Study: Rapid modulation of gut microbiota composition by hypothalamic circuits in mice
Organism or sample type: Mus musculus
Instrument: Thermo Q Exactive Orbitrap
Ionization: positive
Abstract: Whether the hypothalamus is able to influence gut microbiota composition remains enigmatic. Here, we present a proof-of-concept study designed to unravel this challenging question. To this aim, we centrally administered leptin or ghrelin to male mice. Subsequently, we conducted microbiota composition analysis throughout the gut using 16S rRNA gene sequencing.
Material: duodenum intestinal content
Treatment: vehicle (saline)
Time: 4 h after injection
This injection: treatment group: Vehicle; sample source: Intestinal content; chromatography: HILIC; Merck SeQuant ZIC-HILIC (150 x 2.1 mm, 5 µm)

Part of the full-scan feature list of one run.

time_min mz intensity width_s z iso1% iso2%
14.31 142.9480 7.6e4 45 - - -
14.31 396.3104 7.0e4 64 - - -
14.31 179.0636 5.8e4 55 - - -
14.31 137.0709 5.4e4 55 - - -
14.31 159.1240 4.3e4 32 - - -
14.31 212.1028 4.1e4 48 - - -
14.36 137.0458 1.3e6 35 - - -
14.36 373.2555 4.2e5 16 - - -
14.36 183.0845 4.2e4 106 - - -
14.41 269.1606 1.4e6 13 - - -
14.41 340.1976 7.5e5 13 - - -
14.41 354.2132 2.7e5 13 - - -
14.41 76.0757 2.3e5 26 - - -
14.41 536.7546 1.7e5 13 - - -
14.41 87.0441 7.4e4 74 - - -
14.41 166.0975 5.6e4 42 - - -
14.47 287.1169 1.6e6 13 - - -
14.47 72.0809 1.1e6 74 1 5 -
14.47 86.0964 9.3e5 64 - - -
14.47 177.1022 7.7e5 22 1 12 -
14.47 94.0621 6.0e5 26 - - -
14.47 160.0757 5.5e5 13 - - -
14.47 114.0336 3.5e5 74 - - -
14.47 150.0765 2.4e5 13 - - -
14.47 161.1073 2.0e5 22 - - -
14.47 91.0520 1.8e5 96 - - -
14.47 607.2303 1.7e5 19 - - -
14.47 110.0599 1.2e5 70 - - -
14.47 118.0904 1.1e5 58 - - -
14.47 90.0321 1.1e5 35 - - -
14.47 118.0818 9.5e4 51 - - -
14.47 139.0946 8.7e4 93 - - -
14.47 149.0744 7.8e4 116 - - -
14.47 92.1103 7.2e4 19 - - -
14.47 180.0868 7.2e4 74 - - -
14.47 90.0777 5.2e4 154 - - -
14.47 134.1086 5.1e4 16 - - -
14.47 123.0972 4.9e4 67 - - -
14.47 638.5707 4.7e4 55 - - -
14.52 326.1818 1.9e5 13 - - -
14.52 93.0651 9.0e4 103 - - -
14.52 132.1129 7.4e4 71 - - -
14.52 154.0975 7.4e4 58 - - -
14.52 84.0664 6.7e4 64 - - -
14.52 171.1127 5.3e4 167 - - -
14.52 133.0992 4.9e4 71 - - -
14.52 174.1278 4.6e4 32 - - -
14.57 297.1319 1.3e6 22 1 7 -
14.57 185.0707 1.1e6 16 - - -
14.57 389.1210 1.1e6 19 1 9 -
14.57 222.0291 9.2e5 19 - - -
14.57 124.9998 8.5e5 19 - - -
14.57 131.0815 3.1e5 25 - - -
14.57 166.0263 3.0e5 13 - - -
14.57 114.0996 2.7e5 35 - - -
14.57 572.1877 2.5e5 16 - - -
14.57 117.0657 2.1e5 25 - - -
14.57 83.0813 1.9e5 25 - - -
14.57 469.6634 1.8e5 19 - - -
14.57 561.1972 1.6e5 16 - - -
14.57 91.7833 1.5e5 13 - - -
14.57 405.0942 1.3e5 13 - - -
14.57 224.0272 7.6e4 16 - - -
14.57 92.0023 7.5e4 22 - - -
14.57 81.0252 6.9e4 164 - - -
14.57 97.0635 4.6e4 74 - - -
14.57 150.1276 4.2e4 22 - - -
14.63 184.0625 7.5e5 22 - - -
14.63 67.0418 4.7e5 42 - - -
14.63 98.9837 3.1e5 13 - - -
14.63 184.0576 3.1e5 13 - - -
14.63 184.0917 3.0e5 13 - - -
14.63 184.0868 2.4e5 22 - - -
14.63 367.1584 2.3e5 13 - - -
14.63 733.2718 2.0e5 13 - - -
14.63 641.7387 1.6e5 13 - - -
14.63 114.0752 1.5e5 25 - - -
14.63 140.0108 9.9e4 19 - - -
14.63 550.7066 8.4e4 13 - - -
14.63 770.8474 7.7e4 19 - - -
14.63 204.1424 4.7e4 35 - - -
14.63 142.0974 3.8e4 22 - - -
14.68 148.0968 4.0e5 42 - - -
14.68 231.1700 2.3e5 32 - - -
14.68 184.1378 2.1e5 19 - - -
14.68 180.1019 1.8e5 42 - - -
14.68 474.2664 1.7e5 16 - - -
14.68 155.0815 1.3e5 42 - - -
14.68 142.0863 1.0e5 45 - - -
14.68 400.2954 1.0e5 349 - - -
14.68 103.0543 8.5e4 96 - - -
14.68 127.0503 5.8e4 51 - - -
14.68 136.0426 5.2e4 54 - - -
14.68 105.1103 3.6e4 58 - - -
14.73 60.0811 3.4e5 80 - - -
14.73 359.2397 1.6e5 32 - - -
14.73 114.0552 1.3e5 25 - - -
14.73 158.1175 8.9e4 221 - - -
14.73 283.9977 5.8e4 29 - - -
14.73 274.0422 4.5e4 29 - - -
14.73 87.0999 4.5e4 51 - - -
14.78 269.1606 1.2e6 13 - - -
14.78 428.2865 9.4e5 13 1 22 -
14.78 79.9898 9.0e5 74 - - -
14.78 86.0712 5.8e5 241 - - -
14.78 160.0968 4.2e5 71 - - -
14.78 383.2034 2.8e5 19 - - -
14.78 90.0582 1.2e5 38 - - -
14.78 170.0811 9.3e4 135 - - -
14.78 158.0812 5.6e4 52 - - -
14.78 162.0583 5.3e4 173 - - -
14.78 179.1179 5.2e4 77 - - -
14.78 252.1441 5.0e4 54 - - -
14.78 195.0876 4.5e4 119 - - -
14.78 176.1283 4.3e4 32 - - -
14.84 198.1235 4.0e5 13 - - -
14.84 385.2556 1.3e5 19 - - -
14.84 458.2968 7.7e4 16 - - -
14.84 352.1975 7.6e4 19 - - -
14.89 322.1870 1.2e6 13 1 13 -
14.89 79.0291 5.5e5 19 - - -
14.89 440.2191 1.8e5 13 - - -
14.89 146.1652 1.1e5 29 - - -
14.89 110.0716 6.1e4 16 - - -
14.89 89.0791 4.2e4 80 - - -
14.94 74.0965 1.8e6 244 - - -
14.94 62.0603 1.6e6 80 - - -
14.94 123.0553 1.2e6 39 - - -
14.94 114.0625 9.8e5 71 - - -
14.94 72.0809 7.6e5 55 - - -
14.94 121.0648 5.3e5 74 - - -
14.94 115.0865 4.9e5 135 - - -
14.94 356.1925 4.0e5 13 - - -
14.94 331.2336 3.6e5 19 - - -
14.94 114.0981 2.9e5 19 - - -
14.94 374.2391 2.8e5 10 - - -
14.94 75.0571 2.1e5 13 - - -
14.94 140.0818 2.1e5 87 - - -
14.94 228.1283 1.9e5 77 - - -
14.94 300.6821 1.7e5 13 - - -
14.94 121.0761 1.6e5 23 - - -
14.94 227.1136 1.4e5 19 - - -
14.94 365.2179 1.2e5 19 - - -
14.94 130.1226 1.1e5 196 - - -
14.94 106.0685 9.3e4 80 - - -
14.94 105.0699 9.1e4 77 - - -
14.94 151.0866 8.2e4 173 - - -
14.94 118.0653 6.7e4 135 - - -
14.94 256.1753 6.1e4 129 - - -
14.94 149.0711 6.0e4 148 - - -
14.94 154.0862 5.9e4 77 - - -
14.94 126.0914 5.6e4 100 - - -
14.94 137.1073 5.0e4 19 - - -
14.94 92.1102 4.6e4 48 - - -
14.94 189.1021 3.6e4 77 - - -
15.00 395.2285 5.6e5 13 - - -
15.00 376.2955 3.5e5 305 - - -
15.00 142.0612 1.5e5 241 - - -
15.00 175.1075 1.2e5 45 - - -
15.00 634.3226 9.9e4 13 - - -
15.00 154.0723 5.5e4 93 - - -
15.00 396.3104 5.0e4 96 - - -
15.00 487.0880 4.6e4 19 - - -
15.00 409.3139 4.5e4 26 - - -
15.00 186.1236 3.6e4 35 - - -
15.05 100.0757 1.7e6 35 - - -
15.05 115.0632 1.5e6 157 - - -
15.05 144.9821 9.8e5 119 1 5 -
15.05 157.0608 5.6e5 29 - - -
15.05 262.0504 4.1e5 13 - - -
15.05 169.0607 3.0e5 45 - - -
15.05 304.0225 2.8e5 16 - - -
15.05 133.0277 1.9e5 13 - - -
15.05 252.9769 1.8e5 10 - - -
15.05 137.9832 1.1e5 13 - - -
15.05 171.0763 9.6e4 64 - - -
15.05 389.2355 7.0e4 32 - - -
15.05 183.9650 6.9e4 19 - - -
15.05 180.0870 6.7e4 48 - - -
15.05 308.0907 5.3e4 77 - - -
15.05 167.0821 5.2e4 135 - - -
15.05 95.0562 5.0e4 39 - - -
15.05 168.0655 3.7e4 55 - - -
15.05 271.0744 3.7e4 23 - - -
15.11 114.0986 3.3e5 52 - - -
15.11 114.0728 3.3e5 42 - - -
15.11 197.1033 2.6e5 13 - - -
15.11 322.2121 2.0e5 16 1 19 -
15.11 114.0560 1.5e5 26 - - -
15.11 142.9385 1.4e5 26 - - -
15.11 244.0236 1.2e5 16 - - -
15.11 219.1340 9.0e4 26 - - -
15.11 176.1030 6.5e4 64 - - -
15.11 134.0447 5.4e4 84 - - -
15.11 114.0436 4.5e4 48 - - -
15.11 95.0635 4.1e4 84 - - -
15.16 294.1809 6.7e5 13 - - -
15.16 128.0818 2.0e5 513 - - -
15.16 389.2502 9.7e4 32 - - -
15.16 185.0920 4.2e4 132 - - -
